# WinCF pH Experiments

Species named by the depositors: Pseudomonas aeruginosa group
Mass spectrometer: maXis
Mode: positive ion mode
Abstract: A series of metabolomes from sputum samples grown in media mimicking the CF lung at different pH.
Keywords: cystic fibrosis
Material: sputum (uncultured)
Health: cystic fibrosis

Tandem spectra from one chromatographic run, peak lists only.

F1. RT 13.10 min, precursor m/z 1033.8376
{"peak_list": [[494.565,999],[495.569,382],[496.575,194],[782.576,166],[416.821,108],[742.683,102],[539.299,101],[172.104,98],[46.023,95],[492.210,87],[144.115,86],[176.092,84],[637.539,84],[832.757,84],[124.090,83],[165.107,83],[130.101,81],[664.018,80],[969.828,78],[152.120,75],[378.223,75],[770.628,74]]}

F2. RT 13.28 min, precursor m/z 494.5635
{"peak_list": [[494.563,999],[184.072,190],[124.084,164],[187.060,104],[460.227,99],[55.044,98],[354.238,97],[491.068,94],[479.543,89],[339.215,88],[416.086,87],[150.104,82],[178.913,82],[268.299,79],[215.091,76],[299.234,76],[125.954,75],[375.417,74],[399.156,72],[238.858,71],[251.065,69],[482.437,69]]}

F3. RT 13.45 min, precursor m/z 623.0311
{"peak_list": [[540.013,999],[431.245,790],[384.851,723],[202.085,647],[477.982,638],[104.111,599],[199.177,580],[264.290,571],[415.981,571],[504.265,571],[533.866,571],[512.709,552],[500.847,524],[251.153,514],[451.852,514],[362.944,504],[472.331,504],[455.502,495],[460.859,485],[264.258,476],[395.961,476],[350.849,466]]}

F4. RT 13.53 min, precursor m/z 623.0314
{"peak_list": [[540.002,999],[623.038,570],[393.970,411],[328.966,384],[467.673,344],[257.047,335],[447.107,325],[454.094,303],[428.323,267],[101.070,262],[155.115,262],[103.008,258],[245.932,253],[543.800,253],[442.408,244],[475.989,235],[620.500,231],[186.927,221],[408.876,221],[449.063,221],[578.796,221],[582.820,221]]}
